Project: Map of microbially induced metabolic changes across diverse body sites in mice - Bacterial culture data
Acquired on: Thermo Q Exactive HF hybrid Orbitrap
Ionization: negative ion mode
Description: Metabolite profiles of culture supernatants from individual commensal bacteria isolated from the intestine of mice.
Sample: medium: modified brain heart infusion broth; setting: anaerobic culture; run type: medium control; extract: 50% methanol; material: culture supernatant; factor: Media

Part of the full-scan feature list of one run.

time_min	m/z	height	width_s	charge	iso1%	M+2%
0.20	100.926	1.6e4	3	-	-	-
0.22	115.897	1.8e4	4	-	-	-
0.22	100.926	1.7e4	6	-	-	-
0.29	100.914	1.9e4	11	-	-	-
0.31	100.926	1.4e4	3	-	-	-
0.33	100.925	1.7e4	2	-	-	-
0.35	100.926	1.6e4	5	-	-	-
0.36	118.004	1.1e4	11	-	-	-
0.40	100.926	1.8e4	8	-	-	-
0.44	100.952	2.1e4	7	-	-	-
0.45	299.728	2.2e4	29	-	-	-
0.49	239.058	5.7e4	2	-	-	-
0.49	100.926	1.4e4	3	-	-	-
0.50	239.128	4.7e4	2	-	-	-
0.50	295.734	3.6e4	29	-	-	-
0.50	100.926	1.7e4	11	-	-	-
0.51	297.731	4.6e4	30	-	-	-
0.54	167.836	5.9e4	2	-	-	-
0.54	169.833	5.8e4	3	-	-	-
0.54	297.045	4.8e4	2	-	-	-
0.54	100.952	2.6e4	5	-	-	-
0.54	169.834	2.4e4	4	-	-	-
0.54	171.831	2.0e4	2	-	-	-
0.55	228.123	6.8e4	2	-	-	-
0.55	180.066	4.1e4	3	-	-	-
0.55	100.952	3.6e4	6	-	-	-
0.55	163.897	3.3e4	9	-	-	-
0.55	117.924	3.2e4	35	-	-	-
0.55	115.943	3.0e4	5	1	10	-
0.55	293.174	3.0e4	2	-	-	-
0.55	129.936	2.7e4	13	-	-	-
0.55	212.936	2.6e4	5	-	-	-
0.55	146.927	2.5e4	22	-	-	-
0.55	134.864	2.5e4	5	-	-	-
0.55	119.907	2.1e4	3	-	-	-
0.55	144.955	1.7e4	5	-	-	-
0.55	113.024	1.6e4	4	-	-	-
0.55	329.231	1.3e4	2	-	-	-
0.57	90.933	7.3e4	3	-	-	-
0.57	194.923	6.5e4	3	-	-	-
0.57	131.071	6.5e4	3	-	-	-
0.57	235.925	6.3e4	4	-	-	-
0.57	102.948	6.0e4	4	-	-	-
0.57	201.956	5.9e4	4	-	-	-
0.57	138.019	5.2e4	4	-	-	-
0.57	330.103	5.1e4	5	1	8	-
0.57	500.782	5.0e4	4	-	-	-
0.57	200.092	4.1e4	2	-	-	-
0.57	84.009	3.7e4	5	-	-	-
0.57	243.967	3.2e4	4	-	-	-
0.57	100.914	2.6e4	11	-	-	-
0.57	260.915	2.2e4	3	-	-	-
0.57	164.071	2.2e4	5	-	-	-
0.57	202.907	2.0e4	11	-	-	-
0.57	117.019	1.6e4	5	-	-	-
0.57	502.777	1.6e4	3	-	-	-
0.57	338.857	1.5e4	3	-	-	-
0.57	336.857	1.3e4	3	-	-	-
0.57	109.040	1.2e4	8	-	-	-
0.57	104.928	1.2e4	2	-	-	-
0.57	174.925	1.1e4	8	-	-	-
0.58	157.011	9.2e4	3	-	-	-
0.58	100.926	8.4e4	5	1	5	17
0.58	128.959	7.6e4	5	-	-	-
0.58	101.941	4.7e4	5	-	-	-
0.58	97.931	4.2e4	5	-	-	-
0.58	188.948	4.1e4	4	-	-	-
0.58	84.990	3.8e4	3	-	-	-
0.58	102.956	3.8e4	4	-	-	-
0.58	189.920	3.4e4	5	-	-	-
0.58	145.930	3.3e4	4	-	-	-
0.58	139.944	3.1e4	5	-	-	-
0.58	543.779	2.9e4	3	-	-	-
0.58	87.008	2.5e4	5	-	-	-
0.58	184.933	2.5e4	4	-	-	-
0.58	111.019	2.4e4	5	-	-	-
0.58	258.914	2.4e4	3	-	-	-
0.58	116.035	2.3e4	4	-	-	-
0.58	180.899	2.2e4	4	-	-	-
0.58	498.781	2.1e4	4	-	-	-
0.58	92.928	2.1e4	3	-	-	-
0.58	133.014	2.1e4	5	-	-	-
0.58	83.930	2.0e4	5	-	-	-
0.58	188.932	1.9e4	5	-	-	-
0.58	101.924	1.9e4	5	-	-	-
0.58	185.948	1.8e4	3	-	-	-
0.58	136.894	1.7e4	3	-	-	-
0.58	144.066	1.5e4	6	-	-	-
0.58	299.917	1.5e4	4	-	-	-
0.58	144.942	1.4e4	4	-	-	-
0.58	270.941	1.3e4	4	-	-	-
0.58	225.896	1.3e4	4	-	-	-
0.58	180.972	1.2e4	5	-	-	-
0.58	136.909	1.1e4	4	-	-	-
0.58	138.889	1.1e4	3	-	-	-
0.58	104.953	1.1e4	6	-	-	-
0.58	181.939	1.1e4	5	-	-	-
0.59	205.839	8.1e4	8	-	-	-
0.59	244.849	5.6e4	5	-	-	-
0.59	246.846	5.6e4	5	-	-	-
0.59	166.053	2.9e4	42	-	-	-
0.59	158.081	2.5e4	6	-	-	-
0.59	136.051	2.3e4	9	-	-	-
0.59	215.867	2.1e4	7	-	-	-
0.59	248.843	1.6e4	5	-	-	-
0.59	217.864	1.4e4	7	-	-	-
0.59	254.878	1.4e4	6	-	-	-
0.59	92.928	1.2e4	4	-	-	-
0.60	207.836	8.1e4	7	-	-	-
0.60	201.801	7.7e4	10	-	-	-
0.60	125.872	2.4e4	10	-	-	-
0.60	209.833	2.2e4	7	-	-	-
0.60	215.885	1.8e4	10	-	-	-
0.62	297.731	5.8e4	5	1	14	46
0.62	295.734	5.1e4	5	1	12	-
0.62	193.814	3.6e4	10	-	-	-
0.62	271.833	1.7e4	6	-	-	-
0.62	269.836	1.6e4	6	-	-	-
0.63	291.784	2.7e4	5	1	15	86
0.63	156.012	2.2e4	5	-	-	-
0.63	257.818	1.2e4	10	-	-	-
0.65	153.868	5.8e4	10	-	-	-
0.65	155.865	3.6e4	10	-	-	-
0.65	167.836	3.5e4	7	-	-	-
0.65	169.833	3.2e4	6	-	-	-
0.65	230.868	2.9e4	6	-	-	-
0.65	131.944	2.4e4	6	-	-	-
0.65	298.855	1.7e4	4	-	-	-
0.65	249.842	1.4e4	4	-	-	-
0.65	171.831	1.1e4	6	-	-	-
0.67	180.102	1.0e5	2	-	-	-
0.67	141.019	9.4e4	2	-	-	-
0.67	166.050	6.6e4	5	-	-	-
0.67	123.008	6.5e4	3	-	-	-
0.67	228.123	4.0e4	4	-	-	-
0.67	138.019	2.7e4	4	-	-	-
0.67	159.011	2.4e4	2	-	-	-
0.67	112.040	1.6e4	2	-	-	-
0.67	314.833	1.1e4	6	-	-	-
0.68	195.113	6.2e4	7	1	9	-
0.68	146.923	3.8e4	3	-	-	-
0.68	131.071	3.7e4	3	-	-	-
0.68	192.928	3.5e4	3	-	-	-
0.68	184.933	2.2e4	3	-	-	-
0.68	156.102	2.0e4	3	-	-	-
0.68	194.923	1.4e4	4	-	-	-
0.68	149.024	1.4e4	2	-	-	-
0.68	148.918	1.3e4	3	-	-	-
0.68	90.933	1.2e4	4	-	-	-
0.69	140.035	8.5e4	3	-	-	-
0.69	200.092	8.2e4	3	-	-	-
0.69	152.034	7.7e4	3	-	-	-
0.69	135.894	6.0e4	4	-	-	-
0.69	157.011	4.8e4	3	-	-	-
0.69	110.035	4.7e4	4	-	-	-
0.69	139.944	3.3e4	4	-	-	-
0.69	102.956	3.1e4	3	-	-	-
0.69	84.990	2.4e4	3	-	-	-
0.69	132.899	2.3e4	7	-	-	-
0.69	200.128	2.1e4	3	-	-	-
0.69	88.988	1.5e4	3	-	-	-
0.69	137.891	1.5e4	13	-	-	-
0.69	73.970	1.5e4	3	-	-	-
0.69	191.019	1.4e4	4	-	-	-
0.69	138.055	1.1e4	5	-	-	-
0.69	133.014	1.1e4	4	-	-	-
0.70	182.988	8.0e4	3	-	-	-
0.70	187.097	5.9e4	3	-	-	-
0.70	329.232	3.8e4	4	1	17	-
0.70	213.888	3.5e4	10	-	-	-
0.70	229.097	3.3e4	4	-	-	-
0.70	145.050	2.9e4	3	-	-	-
0.70	310.840	2.6e4	7	-	-	-
0.70	128.928	2.4e4	4	-	-	-
0.70	162.838	2.4e4	10	-	-	-
0.70	170.045	2.0e4	2	-	-	-
0.70	160.841	1.9e4	11	-	-	-
0.70	198.807	1.8e4	10	-	-	-
0.70	228.993	1.8e4	4	-	-	-
0.70	212.910	1.6e4	4	-	-	-
0.70	255.821	1.5e4	4	-	-	-
0.70	140.025	1.3e4	5	-	-	-
0.70	196.810	1.3e4	10	-	-	-
0.70	233.048	1.1e4	2	-	-	-
0.71	107.956	6.7e4	4	-	-	-
0.71	100.914	4.8e4	4	-	-	-
0.71	253.792	4.3e4	4	-	-	-
0.71	102.937	3.6e4	4	-	-	-
0.71	232.824	3.6e4	4	-	-	-
0.71	334.743	3.2e4	5	-	-	-
0.71	141.020	3.0e4	4	-	-	-
0.71	146.927	3.0e4	10	-	-	-
0.71	115.897	2.9e4	6	-	-	-
0.71	255.789	2.4e4	4	-	-	-
0.71	237.816	2.4e4	4	-	-	-
0.71	100.926	2.4e4	5	-	-	-
0.71	139.002	2.3e4	6	-	-	-
0.71	144.890	2.1e4	4	-	-	-
0.71	353.717	1.8e4	4	-	-	-
0.71	290.852	1.6e4	4	-	-	-
